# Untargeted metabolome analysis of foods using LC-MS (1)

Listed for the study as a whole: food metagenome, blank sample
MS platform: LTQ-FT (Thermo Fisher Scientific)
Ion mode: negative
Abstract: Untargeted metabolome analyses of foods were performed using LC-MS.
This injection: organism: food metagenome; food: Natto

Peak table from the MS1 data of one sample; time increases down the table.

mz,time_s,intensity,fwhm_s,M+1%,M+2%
288.157,1332,3.6e5,8,-,-
288.156,1341,6.2e5,12,9,-
519.221,1349,3.2e5,18,21,3
541.335,1351,6.6e5,21,23,2
782.369,1368,3.6e5,53,-,-
654.310,1386,8.2e5,50,26,4
588.264,1397,3.5e5,13,22,3
531.206,1406,3.5e5,13,20,-
286.177,1423,7.0e5,16,11,-
573.362,1423,5.4e5,13,26,3
316.188,1436,3.6e5,15,14,-
959.474,1448,3.2e5,12,41,9
541.263,1463,5.0e5,12,21,-
816.338,1467,5.8e5,12,33,7
274.093,1472,3.4e5,48,10,-
464.215,1472,3.3e5,13,19,-
360.178,1481,1.1e6,13,13,1
440.252,1481,4.0e5,18,18,-
807.317,1483,3.4e5,15,33,9
587.279,1492,1.4e6,12,22,3
385.209,1507,7.4e5,13,15,1
357.214,1508,4.0e5,7,-,-
501.232,1521,3.5e5,11,17,2
807.317,1525,4.5e5,13,31,8
568.310,1528,3.7e5,26,21,3
379.162,1533,9.1e5,10,15,-
293.114,1539,4.0e5,15,14,-
217.119,1548,3.2e5,25,10,-
532.226,1571,6.7e5,20,19,-
274.093,1582,4.7e5,16,9,-
570.289,1589,3.6e5,37,22,3
628.367,1636,8.1e5,18,25,3
497.252,1652,6.3e5,22,23,2
258.146,1660,3.9e5,19,9,-
330.203,1695,2.0e6,24,13,1
661.414,1695,8.2e5,17,27,4
562.346,1695,3.2e5,20,23,3
231.135,1701,3.2e5,27,10,-
460.205,1715,3.5e5,154,-,-
573.289,1719,2.6e6,18,25,2
454.267,1719,1.2e6,20,20,2
660.321,1739,4.3e5,14,26,5
834.364,1742,3.7e5,13,32,8
793.458,1756,7.0e5,10,31,5
259.130,1760,3.4e5,9,-,-
259.130,1767,4.1e5,19,10,-
757.367,1769,4.5e5,10,29,6
427.220,1774,5.5e5,83,17,-
588.242,1774,4.3e5,11,30,3
557.331,1777,3.2e5,11,27,-
486.257,1778,4.1e5,13,19,-
742.327,1778,3.4e5,58,30,7
556.263,1812,5.9e5,51,23,-
1024.533,1812,3.8e5,11,47,12
695.289,1817,1.0e6,39,-,-
767.431,1817,3.4e5,15,29,5
768.398,1818,5.0e5,76,-,-
431.179,1818,4.0e5,13,16,-
632.305,1820,6.0e5,11,27,4
767.394,1823,1.4e6,81,-,-
906.434,1831,3.2e5,84,39,-
346.162,1836,4.6e5,13,12,-
676.262,1836,3.6e5,12,34,7
778.374,1843,1.1e6,73,32,7
541.263,1843,4.6e5,46,21,-
847.396,1856,3.7e5,12,38,9
531.242,1865,7.6e5,17,20,2
677.246,1865,3.4e5,12,23,-
964.439,1865,3.3e5,15,46,11
460.205,1867,4.1e5,15,18,-
528.222,1876,3.4e5,11,24,-
1034.480,1880,6.1e5,11,44,12
895.454,1884,4.0e5,21,37,9
541.299,1886,4.4e5,13,22,-
460.205,1891,8.3e5,13,-,-
427.220,1897,2.2e6,15,16,1
261.128,1902,3.3e5,11,13,-
742.327,1905,6.4e5,9,30,5
401.241,1907,3.5e5,8,-,-
767.393,1910,3.0e6,28,34,-
695.289,1913,1.9e6,11,27,4
556.262,1918,1.2e6,14,23,3
473.262,1928,4.4e5,54,24,-
541.263,1935,1.6e6,13,20,2
520.278,1935,3.6e5,11,24,-
397.246,1937,3.9e5,16,19,-
1237.520,1944,3.1e5,15,54,21
372.214,1945,4.7e5,10,14,-
308.125,1947,7.2e5,11,12,-
734.348,1952,4.0e5,26,29,8
613.284,1952,3.6e5,18,25,-
899.412,1953,1.7e6,20,37,8
229.156,1957,1.3e6,11,8,-
516.231,1957,5.3e5,15,20,-
459.319,1958,6.0e5,13,22,-
229.156,1962,1.2e6,12,8,-
457.267,1971,1.2e6,21,20,2
473.261,1973,2.8e6,13,19,1
573.289,1973,3.2e5,15,27,-
747.353,1977,3.5e5,12,31,-
1125.520,1988,3.5e5,13,40,12
675.311,1990,9.1e5,23,28,-
443.192,1991,1.0e6,23,18,-
732.332,1993,8.0e5,10,27,-
573.289,1994,4.1e5,11,28,4
456.283,1996,4.2e5,13,20,-
1007.347,1997,1.2e6,51,46,14
613.284,2004,5.1e5,11,25,-
747.354,2007,3.3e5,9,27,4
585.362,2010,3.9e5,9,26,-
899.412,2016,2.2e6,11,36,8
476.215,2016,3.6e5,22,22,-
457.267,2019,3.2e6,13,20,2
734.348,2019,7.7e5,10,30,5
1076.495,2019,3.7e5,14,44,17
678.274,2026,6.2e5,15,29,5
728.347,2028,6.4e5,16,25,4
785.369,2028,5.0e5,11,34,7
443.192,2029,1.2e6,15,19,-
543.243,2029,3.3e5,13,20,-
1018.450,2031,9.7e5,16,45,12
956.435,2031,3.5e5,10,-,-
660.320,2036,4.5e6,12,26,3
1233.543,2041,3.4e5,16,60,20
845.417,2045,1.0e6,11,37,7
828.375,2052,6.7e5,16,29,7
678.274,2052,5.5e5,9,27,4
679.258,2053,8.8e5,16,28,6
552.268,2053,3.9e5,13,24,-
728.347,2055,5.2e5,11,27,5
669.358,2057,1.0e6,17,27,5
355.067,2060,3.3e5,19,16,-
563.162,2061,5.2e5,16,20,4
597.326,2063,7.2e5,13,26,3
714.331,2066,1.1e6,16,27,4
1145.536,2066,4.3e5,19,54,20
558.315,2066,4.0e5,13,28,14
1018.450,2068,7.7e5,13,45,13
555.315,2073,3.4e5,15,25,-
1285.450,2076,5.9e5,20,53,23
679.258,2078,6.8e5,11,28,5
547.253,2078,5.5e5,27,25,-
828.375,2079,6.7e5,11,31,7
662.352,2081,6.8e5,11,27,4
747.354,2082,4.2e5,11,27,7
385.246,2082,4.0e5,13,15,-
877.444,2089,3.6e5,59,-,-
563.162,2090,4.7e5,12,21,-
771.353,2090,3.4e5,15,29,5
714.331,2092,1.1e6,11,27,5
443.251,2092,3.9e5,12,21,-
507.246,2093,5.2e5,12,23,-
661.305,2093,5.1e5,11,27,-
555.315,2095,7.7e5,11,24,-
587.287,2098,3.6e5,12,28,5
657.310,2101,7.5e5,16,24,4
834.365,2106,4.7e5,14,30,6
1119.498,2107,3.9e5,14,45,18
895.406,2112,1.0e6,15,40,-
669.358,2114,5.5e5,13,28,-
498.293,2116,4.5e6,13,22,2
997.596,2116,7.2e5,10,51,13
1033.532,2118,2.0e6,13,50,13
945.418,2119,5.3e5,18,43,11
600.300,2122,6.5e5,16,23,-
358.199,2124,4.0e5,16,16,-
657.310,2125,4.9e5,10,22,-
895.406,2129,9.0e5,10,39,-
834.365,2129,4.3e5,13,36,8
669.358,2132,7.9e5,13,27,5
498.293,2135,7.7e6,13,22,2
997.595,2135,2.1e6,10,51,14
454.267,2135,3.3e5,12,20,-
817.359,2140,6.9e5,15,31,6
1031.435,2140,4.0e5,20,53,16
945.418,2142,4.8e5,12,40,-
613.320,2149,4.3e5,16,-,-
559.274,2150,7.0e5,12,-,-
681.358,2150,5.6e5,11,26,-
600.300,2152,1.2e6,12,23,3
644.290,2155,9.2e5,17,26,4
1120.481,2156,8.3e5,12,54,18
1007.347,2159,6.1e5,35,42,13
614.316,2159,6.1e5,11,28,3
853.360,2159,4.4e5,13,35,10
699.330,2159,3.8e5,11,31,6
489.211,2161,3.2e5,13,23,-
817.359,2163,5.9e5,13,36,8
472.241,2166,3.8e5,15,23,-
1014.482,2172,3.7e5,11,53,14
644.290,2177,8.4e5,14,-,-
243.171,2179,5.1e5,6,-,-
530.247,2179,4.1e5,21,22,-
837.331,2183,3.6e5,11,35,10
243.171,2185,1.2e6,15,11,-
487.350,2192,6.1e5,18,-,-
948.400,2193,3.3e5,30,39,11
772.279,2200,2.9e6,14,35,7
1015.466,2200,1.2e6,23,51,16
732.325,2200,6.9e5,11,28,5
